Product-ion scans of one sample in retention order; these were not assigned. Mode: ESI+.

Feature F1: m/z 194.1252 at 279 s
peakList = [(80.0465, 4), (107.0482, 35), (107.0658, 5), (107.0830, 4), (108.0530, 13), (118.9408, 4), (133.0675, 6), (135.0442, 100), (136.0474, 14), (153.9574, 4)]

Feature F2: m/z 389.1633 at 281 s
peakList = [(115.0523, 43), (149.0253, 100), (150.0901, 30), (169.0808, 69), (215.1000, 30), (243.0308, 40), (260.1027, 65), (281.1202, 31), (370.0586, 30), (371.1419, 40)]

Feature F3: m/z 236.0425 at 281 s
peakList = [(118.9575, 27), (125.0023, 44), (133.0070, 27), (170.0384, 34), (176.9824, 100), (177.0585, 77), (179.0721, 42), (179.9746, 29), (193.9843, 34), (194.9933, 42)]

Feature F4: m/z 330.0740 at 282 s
peakList = [(84.0437, 33), (87.0423, 24), (130.0436, 24), (136.0620, 100), (147.0710, 21), (157.0710, 22), (185.9774, 22), (199.0897, 22), (243.1215, 29), (254.1056, 22)]

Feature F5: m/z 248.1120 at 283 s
peakList = [(84.0443, 43), (92.0473, 41), (121.0739, 28), (129.0656, 100), (130.0657, 35), (158.0740, 28), (185.0731, 41), (202.0962, 32), (209.0300, 29), (231.0774, 46)]

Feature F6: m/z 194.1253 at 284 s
peakList = [(77.0409, 3), (95.0483, 7), (107.0500, 29), (133.0642, 4), (135.0442, 100), (136.0457, 7), (138.0646, 3)]

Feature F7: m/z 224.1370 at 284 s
peakList = [(91.0537, 80), (91.0628, 27), (92.0632, 19), (93.0698, 72), (93.0803, 28), (105.0411, 17), (119.0474, 17), (121.0672, 44), (163.0404, 16), (165.0551, 100)]

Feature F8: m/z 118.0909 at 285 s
peakList = [(87.0437, 91), (97.9741, 81), (99.0300, 91), (113.9654, 72), (116.0025, 100)]

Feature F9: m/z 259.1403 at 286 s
peakList = [(84.0426, 54), (130.0491, 72), (144.9595, 31), (150.0788, 40), (174.9856, 32), (176.9830, 100), (176.9932, 49), (178.9990, 46), (194.9949, 49), (196.1166, 33)]

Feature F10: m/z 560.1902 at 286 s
peakList = [(156.0113, 100), (182.0257, 21), (269.0584, 19), (302.0791, 13), (429.1115, 16), (431.1195, 74), (431.1243, 71), (432.1208, 28), (485.1419, 15), (542.1579, 12)]

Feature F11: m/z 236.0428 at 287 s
peakList = [(102.0523, 17), (124.9985, 35), (146.0831, 17), (153.0035, 24), (165.0344, 25), (175.0176, 33), (176.9823, 100), (185.0746, 18), (193.0296, 30), (194.9955, 28)]

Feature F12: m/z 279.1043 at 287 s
peakList = [(84.0433, 92), (130.0511, 29), (136.9511, 65), (149.0232, 97), (153.9565, 64), (156.0101, 59), (176.9825, 100), (178.9991, 42), (182.0246, 31), (219.0594, 40)]

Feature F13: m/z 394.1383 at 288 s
peakList = [(156.0433, 29), (174.0715, 27), (175.0390, 75), (176.0696, 41), (204.0614, 22), (230.0396, 31), (248.0534, 44), (265.0823, 100), (266.1171, 34), (331.0929, 43)]

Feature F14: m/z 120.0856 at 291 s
peakList = [(91.0532, 26), (91.0616, 6), (92.0526, 6), (93.0698, 23), (102.0448, 5), (103.0547, 100), (104.0573, 25), (105.0516, 5), (118.0643, 5), (118.0845, 30)]

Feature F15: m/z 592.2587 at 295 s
peakList = [(121.0755, 30), (166.0873, 18), (187.0830, 11), (232.1089, 25), (232.1259, 7), (233.0934, 9), (250.1190, 100), (250.1624, 6), (251.1225, 21), (592.2529, 5)]

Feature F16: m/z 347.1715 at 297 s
peakList = [(85.0659, 26), (102.0886, 30), (130.0436, 38), (130.0520, 43), (171.1126, 34), (196.0494, 21), (219.1326, 100), (261.1034, 24), (287.2050, 21), (330.1293, 51)]

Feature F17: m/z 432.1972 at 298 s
peakList = [(84.0438, 75), (120.0827, 61), (136.0630, 100), (167.0870, 30), (195.0754, 30), (208.9968, 31), (268.1037, 53), (313.1022, 30), (415.2119, 31), (429.7260, 30)]

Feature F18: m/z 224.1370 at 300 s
peakList = [(91.0532, 74), (92.0594, 24), (93.0709, 100), (115.0531, 28), (119.0469, 19), (120.0580, 34), (121.0637, 56), (165.0577, 84), (165.0846, 18), (200.0810, 18)]

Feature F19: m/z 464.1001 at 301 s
peakList = [(136.0623, 17), (162.0780, 17), (188.0527, 13), (188.0698, 5), (192.0517, 17), (234.0700, 10), (234.0752, 7), (252.0727, 100), (252.1173, 5), (253.0778, 10)]

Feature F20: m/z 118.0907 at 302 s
peakList = [(88.9334, 32), (91.0535, 24), (93.0569, 31), (93.0687, 34), (93.0790, 30), (96.0442, 30), (103.0568, 100), (108.9557, 15), (115.9629, 31)]

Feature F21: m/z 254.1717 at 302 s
peakList = [(98.0623, 7), (125.0758, 6), (149.0950, 7), (151.0876, 7), (167.1167, 8), (193.0869, 16), (194.1280, 6), (195.1125, 100), (195.1325, 16), (196.1128, 10)]

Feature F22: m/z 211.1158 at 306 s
peakList = [(86.0654, 9), (89.0374, 10), (91.0550, 11), (93.0709, 21), (107.0609, 37), (151.0375, 16), (153.0717, 11), (175.0845, 14), (175.1080, 16), (193.0977, 100)]

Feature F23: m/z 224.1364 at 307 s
peakList = [(89.0367, 16), (91.0548, 73), (93.0700, 88), (105.0697, 16), (121.0641, 58), (121.0763, 15), (135.0429, 13), (164.0415, 20), (165.0532, 100), (165.0674, 14)]

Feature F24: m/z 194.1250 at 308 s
peakList = [(105.0707, 23), (107.0477, 16), (107.0748, 5), (133.0656, 30), (135.0437, 100), (135.0913, 5), (136.0479, 6), (179.0578, 5), (192.1371, 7), (194.1245, 27)]

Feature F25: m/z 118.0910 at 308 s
peakList = [(83.9301, 79), (93.0569, 91), (99.9508, 73), (102.9496, 73), (103.0537, 67), (108.0484, 21), (113.9638, 100)]

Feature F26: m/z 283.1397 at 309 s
peakList = [(84.0436, 33), (91.0541, 33), (130.0457, 11), (137.0602, 100), (153.0383, 74), (154.0259, 32), (154.0923, 18), (237.1219, 13), (266.1026, 54), (267.1058, 13)]

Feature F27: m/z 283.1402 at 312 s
peakList = [(91.0544, 32), (119.0536, 11), (130.0525, 35), (136.0623, 38), (137.0592, 100), (154.0851, 35), (220.0956, 14), (237.1222, 20), (266.1041, 46), (267.1048, 12)]

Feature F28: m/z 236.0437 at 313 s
peakList = [(125.0055, 39), (137.0610, 27), (146.0592, 46), (146.0980, 30), (148.0398, 30), (148.9913, 27), (174.0599, 47), (176.9826, 100), (176.9990, 39), (194.0654, 27)]

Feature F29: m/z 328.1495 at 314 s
peakList = [(120.0807, 27), (132.0795, 20), (166.0881, 35), (178.0877, 18), (264.1251, 31), (292.1183, 58), (293.1212, 15), (310.1266, 100), (311.1285, 24), (311.1360, 19)]

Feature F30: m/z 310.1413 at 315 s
peakList = [(118.0685, 50), (120.0746, 42), (130.0679, 100), (132.0810, 58), (163.0608, 94), (166.0879, 53), (213.1200, 51), (264.1226, 62), (292.1197, 53), (292.1359, 48)]

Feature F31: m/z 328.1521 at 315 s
peakList = [(103.0562, 9), (105.0719, 9), (120.0795, 30), (132.0814, 12), (166.0864, 32), (178.0858, 19), (246.1131, 12), (264.1238, 52), (292.1193, 62), (310.1289, 100)]

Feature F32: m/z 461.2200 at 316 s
peakList = [(110.0706, 28), (162.0750, 30), (187.1237, 38), (194.0142, 25), (252.0722, 100), (300.9944, 24), (309.1169, 38), (324.9767, 26), (329.9630, 27), (353.0867, 25)]

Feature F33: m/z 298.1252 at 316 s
peakList = [(163.0611, 24), (165.0551, 26), (166.0723, 100), (166.0880, 53), (167.0593, 40), (167.0814, 25), (195.9894, 18), (205.9979, 18), (233.0971, 22), (296.1925, 22)]

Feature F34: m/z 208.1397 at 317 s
peakList = [(105.0697, 18), (107.0491, 33), (121.0698, 47), (123.1156, 23), (136.9544, 23), (137.0377, 23), (147.0246, 19), (149.0599, 100), (165.0434, 19), (182.0900, 22)]

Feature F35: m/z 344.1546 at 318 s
peakList = [(84.0433, 100), (195.0741, 43), (233.1181, 26), (261.9050, 29), (267.1609, 35), (280.1227, 26), (283.1129, 27), (288.8651, 28), (301.1193, 32), (326.1285, 27)]

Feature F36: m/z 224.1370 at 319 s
peakList = [(91.0530, 25), (93.0695, 100), (103.0542, 20), (121.0650, 47), (122.0628, 13), (138.0568, 12), (163.0374, 22), (165.0555, 59), (165.0698, 16), (166.0580, 35)]

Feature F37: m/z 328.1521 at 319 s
peakList = [(91.0540, 11), (105.0699, 12), (112.0405, 12), (120.0812, 24), (132.0814, 15), (166.0856, 31), (178.0870, 12), (264.1249, 49), (292.1208, 69), (310.1302, 100)]

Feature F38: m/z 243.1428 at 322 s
peakList = [(83.0600, 37), (116.9906, 24), (117.0535, 44), (127.0493, 100), (140.1073, 46), (143.0921, 25), (156.0616, 25), (158.0856, 24), (168.0565, 35), (188.0835, 27)]

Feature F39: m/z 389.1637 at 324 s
peakList = [(102.0554, 32), (143.0691, 31), (149.0221, 100), (169.0746, 39), (260.1028, 53), (260.1252, 50), (261.1093, 31), (287.1466, 31), (372.1294, 32), (389.1632, 37)]

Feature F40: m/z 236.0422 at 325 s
peakList = [(105.0331, 68), (125.0012, 88), (130.0847, 32), (135.9700, 46), (153.9574, 36), (154.0845, 45), (176.9858, 100), (179.0720, 68), (193.0270, 75), (223.1190, 30)]

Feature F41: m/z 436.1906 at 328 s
peakList = [(179.0523, 67), (180.0517, 45), (186.0944, 50), (187.0477, 58), (290.1080, 66), (307.1340, 100), (308.1292, 50), (362.1477, 55), (419.1617, 53), (436.1896, 78)]

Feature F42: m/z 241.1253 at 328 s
peakList = [(117.0562, 17), (118.0638, 17), (119.0711, 18), (132.0803, 32), (134.0971, 70), (144.0810, 70), (145.0835, 19), (145.0869, 17), (161.1081, 100), (178.0876, 54)]

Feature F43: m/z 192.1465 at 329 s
peakList = [(89.0404, 9), (103.0581, 13), (104.0551, 7), (105.0710, 83), (106.0741, 14), (107.0505, 19), (133.0660, 100), (134.0681, 21), (135.0437, 48), (135.0858, 7)]

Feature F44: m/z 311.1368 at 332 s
peakList = [(116.0743, 46), (123.0448, 46), (130.0507, 28), (136.0750, 100), (141.1322, 28), (165.0533, 44), (212.9537, 34), (221.1282, 47), (246.1240, 29), (269.1148, 40)]

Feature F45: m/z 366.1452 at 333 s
peakList = [(152.0553, 100), (159.0917, 42), (202.0665, 29), (218.1146, 30), (220.0201, 29), (240.1756, 30), (274.0505, 31), (291.1044, 33), (312.1003, 37), (333.9738, 35)]

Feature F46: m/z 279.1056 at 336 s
peakList = [(125.9601, 18), (148.9867, 17), (149.0253, 82), (153.0739, 15), (153.9573, 41), (153.9691, 20), (176.9832, 100), (178.9995, 19), (194.9988, 15), (203.0000, 29)]

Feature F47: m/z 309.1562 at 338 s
peakList = [(149.0268, 56), (155.0764, 55), (158.0914, 58), (163.0161, 68), (192.1394, 85), (202.9659, 73), (219.1060, 56), (250.1215, 100), (257.0939, 61), (265.1629, 56)]

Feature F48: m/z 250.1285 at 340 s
peakList = [(84.0444, 28), (104.0515, 12), (121.0764, 100), (187.0865, 24), (188.0899, 11), (193.0836, 12), (193.0971, 23), (205.0903, 11), (232.1091, 35), (233.0895, 28)]

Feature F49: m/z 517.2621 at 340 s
peakList = [(121.0757, 30), (186.1041, 3), (187.0868, 6), (232.1079, 26), (233.0909, 6), (250.1191, 100), (250.1442, 7), (251.1218, 13)]

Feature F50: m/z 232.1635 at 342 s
peakList = [(85.0287, 100), (86.0333, 8), (144.1009, 5), (173.0809, 21), (174.0830, 4)]

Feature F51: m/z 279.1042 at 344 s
peakList = [(121.0270, 22), (149.0229, 95), (153.9577, 47), (176.9877, 100), (178.9999, 31), (194.9995, 30), (196.0091, 15), (201.0468, 19), (219.0569, 76), (236.0363, 20)]

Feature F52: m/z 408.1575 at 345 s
peakList = [(84.0448, 40), (159.0698, 28), (175.0396, 27), (200.0698, 36), (235.1115, 30), (261.0874, 63), (262.0712, 100), (279.0945, 53), (283.1091, 32), (390.1265, 41)]

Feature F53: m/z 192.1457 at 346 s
peakList = [(89.0411, 9), (91.0555, 8), (95.0498, 6), (103.0544, 15), (105.0697, 52), (106.0732, 7), (107.0477, 8), (133.0652, 100), (134.0676, 6), (135.0430, 34)]

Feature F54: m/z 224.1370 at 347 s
peakList = [(91.0563, 16), (93.0683, 41), (95.0514, 16), (103.0395, 26), (119.0461, 13), (121.0663, 31), (149.0256, 16), (165.0535, 100), (165.0783, 19), (166.0578, 21)]

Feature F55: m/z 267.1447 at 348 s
peakList = [(84.0445, 18), (91.0542, 11), (103.0538, 11), (121.0653, 100), (122.0676, 12), (130.0498, 22), (138.0916, 15), (221.1286, 12), (250.1081, 37), (251.1114, 6)]

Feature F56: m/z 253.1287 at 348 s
peakList = [(87.0418, 19), (119.0887, 16), (125.0707, 30), (162.0749, 42), (162.0944, 16), (167.0822, 100), (167.1057, 26), (168.0873, 22), (192.0563, 21), (193.0861, 61)]

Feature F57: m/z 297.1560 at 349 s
peakList = [(121.0629, 23), (184.0660, 24), (193.0979, 100), (195.0797, 85), (195.0979, 26), (197.1061, 20), (211.1092, 37), (251.0961, 23), (254.1144, 54), (274.7504, 20)]

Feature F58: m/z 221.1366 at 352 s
peakList = [(91.0540, 40), (94.0409, 33), (108.0627, 24), (116.0586, 23), (119.1045, 27), (121.0655, 23), (145.0665, 31), (163.0384, 100), (163.0770, 98), (202.1040, 35)]

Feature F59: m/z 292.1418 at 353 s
peakList = [(91.0569, 65), (118.0644, 60), (146.0592, 100), (146.0735, 15), (147.0646, 35), (148.0738, 15), (163.0871, 30), (173.0971, 16), (180.0740, 14), (196.1353, 15)]

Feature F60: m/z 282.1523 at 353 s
peakList = [(86.1028, 41), (105.0691, 46), (121.0769, 68), (136.0770, 69), (150.0264, 41), (178.9995, 50), (232.1080, 100), (232.1186, 67), (280.0996, 38), (280.1089, 43)]

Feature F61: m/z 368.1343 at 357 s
peakList = [(130.0636, 19), (162.0815, 18), (188.0499, 10), (192.0524, 10), (230.0936, 8), (250.1120, 9), (250.1265, 9), (252.0746, 100), (253.0807, 12), (291.1280, 10)]

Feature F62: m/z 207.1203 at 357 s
peakList = [(91.0521, 26), (109.0516, 21), (123.0562, 20), (123.9425, 22), (144.0808, 22), (149.0606, 100), (149.0848, 21), (161.1080, 44), (163.0826, 20), (165.0315, 32)]

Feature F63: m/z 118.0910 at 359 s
peakList = [(98.9448, 10), (108.9126, 7), (112.9643, 5), (118.0900, 100)]

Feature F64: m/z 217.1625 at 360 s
peakList = [(104.0795, 23), (133.0107, 16), (148.9875, 38), (149.0679, 15), (162.9908, 15), (165.9947, 15), (176.9858, 100), (176.9985, 29), (198.0544, 15), (198.0731, 71)]

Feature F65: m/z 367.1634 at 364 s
peakList = [(130.0652, 55), (144.0820, 90), (146.0605, 52), (183.0941, 31), (188.0746, 70), (193.0942, 35), (229.0960, 100), (331.1333, 41), (332.1135, 90), (349.1355, 49)]

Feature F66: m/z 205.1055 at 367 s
peakList = [(91.0544, 20), (115.0546, 33), (117.0572, 24), (118.0646, 32), (143.0726, 22), (144.0807, 35), (146.0601, 100), (147.0634, 15), (159.0920, 17), (188.0706, 49)]

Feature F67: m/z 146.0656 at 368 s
peakList = [(89.0389, 41), (91.0533, 57), (115.0526, 46), (117.0569, 25), (117.0695, 31), (118.0655, 100), (118.0806, 23), (119.0693, 20), (143.0721, 28), (144.0810, 70)]

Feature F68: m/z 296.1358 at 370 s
peakList = [(84.0445, 50), (120.0447, 43), (122.0606, 92), (130.0499, 46), (135.0552, 58), (136.0607, 51), (150.0553, 91), (151.0621, 70), (167.0816, 100), (233.0937, 52)]

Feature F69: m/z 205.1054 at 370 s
peakList = [(91.0545, 20), (115.0541, 26), (117.0566, 16), (118.0649, 31), (130.0653, 16), (143.0729, 19), (144.0812, 25), (146.0600, 100), (147.0632, 12), (188.0708, 39)]

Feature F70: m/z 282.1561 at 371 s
peakList = [(118.0683, 8), (135.0908, 34), (136.9526, 8), (153.9543, 10), (163.0877, 7), (177.1019, 100), (177.1219, 9), (178.1033, 11), (198.1254, 6), (240.1343, 50)]

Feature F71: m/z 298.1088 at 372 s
peakList = [(84.0446, 7), (119.0358, 7), (122.0604, 11), (135.0562, 7), (136.0622, 100), (137.0638, 8), (150.0555, 13), (151.0636, 8), (167.0828, 11), (233.0935, 6)]

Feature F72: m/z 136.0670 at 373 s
peakList = [(82.0614, 46), (90.0325, 49), (92.0423, 39), (93.0688, 31), (119.0319, 100), (119.0528, 56), (124.9980, 61), (126.1628, 11)]

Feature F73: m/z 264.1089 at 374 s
peakList = [(105.0691, 37), (168.0989, 52), (175.0810, 100), (176.9839, 37), (178.0924, 40), (203.0753, 30), (205.0850, 67), (246.0893, 33), (246.1395, 34), (254.1009, 32)]

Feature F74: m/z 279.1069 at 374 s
peakList = [(120.0802, 36), (121.0292, 23), (122.0647, 22), (129.0661, 26), (149.0235, 100), (149.0410, 55), (173.0486, 36), (176.9859, 53), (197.0115, 21), (219.0551, 74)]

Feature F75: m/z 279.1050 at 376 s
peakList = [(121.0387, 26), (129.0662, 27), (136.9525, 21), (149.0229, 100), (150.0526, 24), (153.9561, 59), (176.9880, 88), (194.9978, 22), (201.0490, 24), (219.0542, 43)]

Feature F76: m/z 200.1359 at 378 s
peakList = [(73.0215, 27), (84.0438, 32), (98.0601, 73), (106.0640, 42), (118.0411, 32), (128.0561, 28), (150.0471, 31), (154.1262, 100), (155.1309, 44), (159.9698, 41)]

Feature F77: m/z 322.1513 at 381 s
peakList = [(118.0627, 29), (132.0791, 41), (134.0597, 38), (144.0478, 30), (148.0753, 26), (176.0685, 100), (187.0124, 28), (188.0734, 35), (238.0807, 30), (275.1541, 27)]

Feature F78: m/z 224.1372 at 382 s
peakList = [(77.0389, 19), (91.0546, 91), (93.0688, 90), (95.0478, 12), (103.0532, 14), (121.0664, 100), (165.0596, 99), (165.0776, 26), (166.0604, 35), (222.1142, 19)]

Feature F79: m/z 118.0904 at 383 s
peakList = [(76.9409, 3), (82.9401, 12), (96.0353, 20), (104.1226, 7), (105.0415, 19), (105.1247, 7), (114.9777, 12), (118.0865, 100)]

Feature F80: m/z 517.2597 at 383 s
peakList = [(104.0481, 5), (121.0764, 62), (232.1092, 16), (232.1172, 15), (233.0930, 6), (250.1213, 100), (250.1477, 10), (250.1792, 5), (251.1173, 5), (268.1305, 11)]

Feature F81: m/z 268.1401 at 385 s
peakList = [(89.0591, 18), (91.0554, 32), (121.0659, 100), (138.0943, 56), (163.0603, 15), (202.9705, 19), (204.1030, 16), (213.1022, 15), (249.1258, 17), (250.1079, 44)]

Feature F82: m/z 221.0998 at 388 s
peakList = [(120.0431, 19), (120.0538, 18), (131.0602, 20), (161.0691, 48), (163.0406, 21), (165.0572, 16), (203.0825, 100), (203.1013, 18), (204.0870, 32), (221.0959, 18)]

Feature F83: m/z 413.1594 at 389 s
peakList = [(136.0608, 55), (137.0642, 4), (162.0406, 46), (163.0440, 5), (250.0536, 4), (268.1111, 5), (281.1002, 100), (281.1389, 4), (282.0984, 14), (321.0939, 3)]

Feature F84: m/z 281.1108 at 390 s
peakList = [(136.0611, 16), (136.9494, 16), (149.0229, 77), (150.0272, 16), (153.0661, 14), (179.0072, 18), (197.0126, 23), (219.0585, 19), (220.0593, 18), (279.0931, 100)]

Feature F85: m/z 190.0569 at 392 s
peakList = [(89.0389, 82), (97.0084, 18), (105.0719, 54), (111.0381, 19), (116.0471, 20), (122.0343, 17), (133.0626, 64), (162.0553, 100), (162.0736, 17), (165.0297, 18)]

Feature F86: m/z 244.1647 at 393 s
peakList = [(83.0485, 11), (85.0281, 100), (86.0344, 15), (101.0578, 21), (143.0262, 10), (144.1048, 11), (178.0835, 13), (179.9871, 9), (185.0810, 81), (186.0870, 16)]

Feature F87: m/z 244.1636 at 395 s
peakList = [(83.0479, 17), (85.0281, 100), (101.0596, 11), (109.0501, 4), (156.9695, 4), (172.0988, 5), (178.0825, 9), (185.0828, 40), (185.0997, 9), (244.1601, 5)]

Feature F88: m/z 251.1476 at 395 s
peakList = [(103.0525, 17), (120.0791, 35), (128.0478, 12), (131.0485, 18), (166.0866, 10), (188.1074, 77), (189.1131, 9), (204.0657, 20), (234.1124, 100), (235.1176, 20)]

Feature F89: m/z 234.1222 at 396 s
peakList = [(81.0729, 21), (106.9922, 34), (135.0915, 18), (146.0667, 20), (176.9858, 76), (177.0684, 19), (177.0908, 19), (188.1087, 100), (193.0241, 18), (206.1036, 18)]

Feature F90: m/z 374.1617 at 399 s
peakList = [(168.0806, 25), (180.0808, 100), (181.0867, 18), (182.0940, 26), (192.0797, 19), (210.0936, 62), (211.0972, 19), (227.1152, 18), (242.1088, 31), (356.1604, 64)]

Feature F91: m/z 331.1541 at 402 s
peakList = [(130.0645, 13), (156.0760, 8), (157.0762, 11), (158.0851, 14), (158.1001, 8), (185.0712, 100), (186.0653, 8), (186.0788, 20), (288.0319, 8), (312.0493, 10)]

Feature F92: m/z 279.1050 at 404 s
peakList = [(148.9895, 25), (149.0233, 100), (150.0251, 25), (153.9583, 45), (176.9837, 87), (179.0018, 45), (180.9783, 19), (195.0021, 22), (201.0472, 30), (219.0590, 41)]

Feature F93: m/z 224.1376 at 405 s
peakList = [(91.0557, 35), (93.0694, 62), (102.9920, 7), (119.0512, 13), (121.0657, 23), (149.0699, 12), (163.0763, 8), (165.0555, 100), (166.0556, 14), (177.1059, 15)]

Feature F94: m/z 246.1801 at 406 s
peakList = [(84.9599, 4), (85.0274, 100), (86.0299, 4), (90.0325, 5), (154.0867, 4), (157.1018, 5), (168.0542, 5), (187.0980, 39), (188.0963, 8), (193.9867, 5)]

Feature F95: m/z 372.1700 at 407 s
peakList = [(156.0827, 9), (180.0808, 41), (182.0880, 15), (186.0925, 9), (209.0820, 26), (225.0988, 20), (292.1446, 11), (308.1385, 11), (354.1430, 100), (354.1781, 9)]

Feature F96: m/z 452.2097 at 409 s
peakList = [(171.0882, 44), (205.1084, 24), (206.0970, 72), (218.0899, 29), (232.1040, 70), (233.1082, 100), (234.1142, 44), (250.1225, 44), (379.1802, 61), (380.1778, 25)]

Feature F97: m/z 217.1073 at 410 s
peakList = [(77.0389, 24), (116.9642, 27), (118.9793, 26), (132.0890, 25), (132.9940, 85), (143.0729, 50), (144.0838, 100), (148.9909, 57), (161.9898, 26), (176.9862, 70)]

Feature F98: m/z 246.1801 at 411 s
peakList = [(85.0286, 100), (86.0340, 4), (144.1025, 6), (187.0971, 28), (188.0992, 5)]

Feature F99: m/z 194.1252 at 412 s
peakList = [(91.0543, 13), (105.0708, 22), (107.0498, 80), (108.0454, 28), (133.0656, 22), (133.0743, 11), (135.0455, 100), (136.0861, 10), (138.0612, 9), (161.0676, 10)]

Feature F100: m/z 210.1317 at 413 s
peakList = [(83.0754, 24), (91.0507, 27), (98.0637, 22), (105.0698, 26), (129.1010, 24), (151.0871, 100), (165.0336, 27), (166.0263, 22), (167.0199, 23), (170.0326, 22)]
